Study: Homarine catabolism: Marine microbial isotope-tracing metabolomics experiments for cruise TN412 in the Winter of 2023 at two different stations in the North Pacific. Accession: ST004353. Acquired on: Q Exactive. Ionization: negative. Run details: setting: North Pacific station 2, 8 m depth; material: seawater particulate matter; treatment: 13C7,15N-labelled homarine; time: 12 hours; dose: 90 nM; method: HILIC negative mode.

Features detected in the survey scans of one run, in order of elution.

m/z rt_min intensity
74.993 8.30 2.4e5
179.057 8.30 4.2e4
400.868 8.30 4.1e4
119.035 8.30 3.8e4
193.073 8.32 5.0e4
336.328 8.32 4.3e4
72.008 8.32 4.2e4
109.005 8.33 6.4e4
79.956 8.35 1.1e5
96.984 8.35 3.8e4
147.067 8.36 3.0e5
139.016 8.36 2.3e5
228.089 8.36 9.8e4
164.046 8.36 8.2e4
169.051 8.36 7.9e4
174.067 8.36 7.5e4
176.082 8.36 5.7e4
199.073 8.36 5.6e4
188.057 8.36 5.1e4
112.039 8.36 3.9e4
131.060 8.36 3.7e4
116.024 8.38 1.5e5
200.094 8.38 1.0e5
115.029 8.38 6.3e4
139.050 8.39 7.7e4
151.050 8.39 4.1e4
252.938 8.39 3.8e4
214.080 8.42 1.7e5
61.017 8.44 3.9e5
211.912 8.44 6.0e4
146.972 8.44 5.4e4
200.057 8.44 4.4e4
119.035 8.44 4.0e4
212.235 8.44 3.9e4
267.074 8.46 7.7e4
61.017 8.47 3.0e5
61.002 8.47 1.3e5
76.003 8.47 5.2e4
89.013 8.49 1.4e5
161.046 8.49 1.1e5
119.024 8.49 8.6e4
117.045 8.49 5.3e4
155.035 8.49 4.0e4
146.071 8.50 1.8e5
222.915 8.50 4.4e4
211.073 8.50 4.1e4
377.983 8.52 4.6e4
312.012 8.53 8.4e4
104.024 8.53 8.1e4
115.050 8.53 5.0e4
243.100 8.53 4.2e4
151.039 8.53 3.9e4
66.008 8.55 3.2e5
110.035 8.55 3.1e5
65.997 8.55 2.8e5
124.051 8.55 2.4e5
95.024 8.55 2.4e5
138.066 8.55 2.2e5
108.019 8.55 1.9e5
173.083 8.55 1.8e5
98.024 8.55 1.6e5
67.029 8.55 1.6e5
108.056 8.55 1.5e5
69.008 8.55 1.4e5
76.987 8.55 1.3e5
125.035 8.55 1.2e5
98.035 8.55 1.0e5
84.019 8.55 8.3e4
117.020 8.55 5.7e4
93.045 8.55 4.0e4
112.039 8.55 3.8e4
72.992 8.55 3.8e4
122.035 8.56 3.4e5
93.008 8.56 1.7e5
134.071 8.56 1.5e5
202.073 8.56 1.0e5
134.048 8.56 7.0e4
96.008 8.56 6.0e4
237.089 8.56 5.1e4
61.005 8.58 4.9e4
116.927 8.60 1.7e5
170.996 8.60 1.1e5
77.968 8.61 3.7e4
212.132 8.63 4.2e4
294.904 8.64 9.0e4
337.906 8.64 5.6e4
148.112 8.64 4.6e4
96.976 8.66 1.5e5
146.965 8.66 8.1e4
157.051 8.67 3.7e5
175.062 8.67 2.8e5
146.071 8.67 1.9e5
96.056 8.67 1.9e5
135.055 8.67 1.3e5
225.089 8.67 1.1e5
110.043 8.67 1.1e5
158.046 8.67 9.2e4
147.030 8.67 6.7e4
179.057 8.67 6.5e4
150.030 8.67 6.0e4
196.062 8.67 5.9e4
159.030 8.67 5.3e4
255.100 8.67 3.8e4
160.070 8.67 3.8e4
185.083 8.70 9.5e4
243.100 8.70 4.4e4
218.105 8.70 4.0e4
148.062 8.72 6.0e4
143.035 8.72 4.6e4
246.930 8.73 9.9e4
194.906 8.75 4.3e4
110.035 8.77 3.9e5
111.055 8.77 3.7e5
107.024 8.77 3.1e5
186.078 8.77 3.1e5
86.024 8.77 2.6e5
108.019 8.77 2.5e5
162.067 8.77 2.4e5
134.071 8.77 2.0e5
177.078 8.77 1.9e5
98.035 8.77 1.3e5
216.089 8.77 1.2e5
184.062 8.77 1.1e5
104.024 8.77 1.0e5
152.046 8.77 9.3e4
117.020 8.77 9.1e4
123.019 8.77 8.7e4
84.044 8.77 7.2e4
176.082 8.77 6.7e4
76.003 8.77 6.5e4
193.073 8.77 6.3e4
199.073 8.77 5.8e4
116.034 8.77 5.2e4
176.057 8.77 5.0e4
151.050 8.77 4.9e4
100.003 8.77 3.7e4
74.993 8.78 3.5e5
146.024 8.78 4.6e4
79.956 8.78 4.2e4
87.008 8.81 5.7e4
155.036 8.81 3.8e4
172.957 8.83 2.4e5
90.970 8.83 2.3e5
180.052 8.83 1.9e5
128.034 8.83 1.8e5
102.055 8.83 1.5e5
242.078 8.83 8.2e4
178.062 8.83 6.0e4
205.073 8.83 4.4e4
226.923 8.83 4.3e4
121.059 8.86 4.1e4
178.109 8.86 3.9e4
131.043 8.86 3.8e4
61.036 8.87 7.0e4
119.048 8.87 3.9e4
96.969 8.87 3.9e4
283.630 8.89 4.0e4
151.050 8.89 3.8e4
188.057 8.90 6.7e4
72.008 8.90 5.8e4
77.968 8.90 4.5e4
109.005 8.90 4.3e4
242.104 8.90 3.7e4
144.056 8.92 1.8e5
189.078 8.92 1.5e5
160.051 8.92 1.5e5
149.046 8.92 1.4e5
202.073 8.92 1.1e5
140.965 8.92 1.0e5
94.004 8.92 5.6e4
179.057 8.92 4.2e4
272.019 8.94 6.9e4
154.947 8.95 1.1e5
72.992 8.95 3.8e4
95.979 8.97 1.9e5
76.987 8.97 1.4e5
61.004 8.97 6.4e4
101.023 8.97 5.3e4
84.027 8.98 6.4e4
137.046 8.98 5.5e4
160.097 8.98 5.4e4
93.045 8.98 4.8e4
284.268 8.98 4.8e4
125.071 8.98 4.1e4
312.902 9.03 7.1e4
212.017 9.03 6.5e4
180.957 9.04 1.4e5
95.975 9.04 6.1e4
133.015 9.04 4.8e4
172.023 9.06 8.3e4
334.897 9.06 4.0e4
198.078 9.07 1.6e5
196.062 9.07 5.9e4
103.998 9.07 5.1e4
172.070 9.07 4.1e4
131.035 9.09 4.0e5
187.062 9.09 1.3e5
119.024 9.09 1.1e5
120.019 9.09 6.7e4
142.040 9.09 6.2e4
151.050 9.09 5.0e4
239.105 9.09 4.7e4
72.008 9.09 4.4e4
176.082 9.09 4.1e4
184.007 9.09 4.1e4
121.059 9.09 3.9e4
222.915 9.10 4.2e4
180.077 9.10 3.8e4
116.927 9.12 9.0e4
174.067 9.12 7.1e4
90.009 9.13 2.7e5
116.024 9.13 1.4e5
161.046 9.13 1.2e5
75.993 9.13 7.1e4
117.020 9.13 6.3e4
151.062 9.13 6.3e4
156.056 9.15 8.2e4
156.942 9.15 6.9e4
200.057 9.15 4.8e4
116.034 9.15 4.2e4
229.084 9.15 4.0e4
61.001 9.16 3.0e5
76.987 9.16 2.9e5
148.062 9.16 5.8e4
211.912 9.16 5.8e4
212.236 9.16 5.6e4
230.105 9.16 5.4e4
115.039 9.16 4.7e4
159.030 9.16 4.2e4
163.896 9.18 8.7e4
61.037 9.18 4.6e4
132.983 9.18 4.5e4
214.081 9.19 1.5e5
74.024 9.19 1.5e5
89.013 9.19 1.2e5
137.940 9.19 4.8e4
159.067 9.21 3.1e5
172.062 9.21 1.4e5
121.040 9.21 1.3e5
125.035 9.21 1.2e5
161.083 9.21 1.1e5
190.073 9.21 1.1e5
119.060 9.21 1.1e5
333.019 9.21 1.1e5
164.082 9.21 8.7e4
165.894 9.21 8.7e4
335.017 9.21 8.3e4
110.035 9.23 3.5e5
107.043 9.23 3.4e5
150.066 9.23 2.8e5
95.024 9.23 2.8e5
124.051 9.23 2.4e5
108.019 9.23 2.0e5
67.029 9.23 1.6e5
99.019 9.23 1.5e5
97.040 9.23 1.5e5
134.071 9.23 1.5e5
160.062 9.23 1.1e5
79.029 9.23 7.5e4
203.093 9.23 7.4e4
94.004 9.23 6.1e4
73.016 9.23 5.3e4
112.039 9.23 5.2e4
93.008 9.24 1.5e5
96.008 9.24 6.8e4
118.040 9.26 3.4e5
253.093 9.26 2.9e5
100.039 9.26 8.4e4
191.057 9.26 5.2e4
76.003 9.27 8.2e4
87.044 9.29 3.8e5
61.027 9.30 1.2e5
298.686 9.30 1.1e5
301.683 9.30 6.9e4
294.689 9.33 1.9e5
296.688 9.33 1.7e5
218.896 9.35 8.7e4
138.019 9.35 6.9e4
61.036 9.35 6.8e4
151.025 9.36 1.3e5
210.078 9.36 8.3e4
216.898 9.36 5.8e4
254.882 9.38 2.9e5
115.075 9.38 2.1e5
284.733 9.38 1.3e5
121.028 9.38 9.5e4
225.089 9.38 8.6e4
215.010 9.38 6.5e4
211.912 9.38 5.8e4
290.007 9.38 5.4e4
133.059 9.41 9.3e4
92.032 9.41 9.3e4
80.954 9.41 7.7e4
135.067 9.41 6.6e4
115.029 9.41 6.6e4
226.922 9.41 6.3e4
61.002 9.42 2.4e5
286.731 9.42 1.4e5
80.902 9.42 9.1e4
129.091 9.42 8.8e4
390.638 9.42 7.5e4
78.905 9.42 6.9e4
80.877 9.44 9.3e4
127.050 9.44 6.1e4
121.040 9.46 1.9e5
108.039 9.46 8.6e4
190.073 9.46 8.1e4
61.036 9.46 8.0e4
162.078 9.46 7.3e4
179.867 9.46 5.5e4
84.008 9.47 7.2e4
282.735 9.47 7.1e4
180.841 9.49 3.0e5
252.884 9.49 2.5e5
61.115 9.49 2.0e5
214.081 9.49 1.8e5
300.685 9.49 1.6e5
162.840 9.49 1.5e5
267.736 9.49 1.2e5
268.732 9.49 1.1e5
160.051 9.49 1.0e5
100.039 9.49 8.0e4
200.822 9.49 7.9e4
177.869 9.50 8.6e4
94.004 9.50 4.7e4
302.683 9.52 3.9e5
306.678 9.52 3.7e5
158.844 9.52 1.4e5
152.046 9.52 1.0e5
78.931 9.52 7.9e4
96.911 9.52 7.6e4
78.954 9.52 6.4e4
61.037 9.52 5.9e4
160.842 9.53 2.6e5
261.742 9.53 1.2e5
218.896 9.53 6.8e4
386.642 9.53 6.6e4
78.905 9.53 4.4e4
178.844 9.55 2.7e5
308.676 9.55 2.0e5
265.922 9.55 1.7e5
141.001 9.55 9.8e4
305.680 9.55 9.3e4
93.033 9.56 2.8e5
267.920 9.56 8.3e4
61.998 9.58 1.3e5
303.682 9.58 1.0e5
388.639 9.58 9.4e4
150.030 9.58 6.4e4
142.040 9.58 6.2e4
208.110 9.58 4.9e4
120.908 9.60 6.1e4
122.035 9.61 3.6e5
111.055 9.61 3.3e5
95.024 9.61 3.1e5
61.017 9.61 2.8e5
94.029 9.61 1.1e5
135.055 9.61 1.1e5
190.073 9.61 8.4e4
263.924 9.61 7.9e4
164.082 9.61 7.3e4
138.030 9.61 6.8e4
80.929 9.61 6.3e4
158.046 9.61 6.2e4
203.093 9.61 5.9e4
115.029 9.61 5.5e4
185.083 9.63 6.0e4
78.881 9.63 5.2e4
80.964 9.64 3.8e5
310.675 9.64 6.3e4
184.007 9.64 5.8e4
80.954 9.64 5.6e4
78.954 9.64 5.4e4
103.998 9.64 4.7e4
118.910 9.66 6.5e4
212.236 9.66 6.2e4
356.876 9.66 5.3e4
151.039 9.67 4.0e4
211.912 9.71 6.7e4
114.055 9.72 1.0e5
140.965 9.74 9.8e4
282.085 9.74 7.0e4
160.062 9.74 5.2e4
166.957 9.75 3.7e4
165.894 9.77 9.6e4
283.638 9.77 4.2e4
163.896 9.78 8.6e4
228.932 9.78 5.9e4
146.024 9.78 4.2e4
238.949 9.83 4.6e4
180.958 9.85 1.6e5
246.930 9.85 9.6e4
188.939 9.85 7.3e4
222.915 9.85 4.1e4
283.630 9.85 3.9e4
122.967 9.86 1.2e5
156.942 9.86 6.6e4
156.056 9.86 5.8e4
148.062 9.86 5.0e4
123.019 9.86 4.6e4
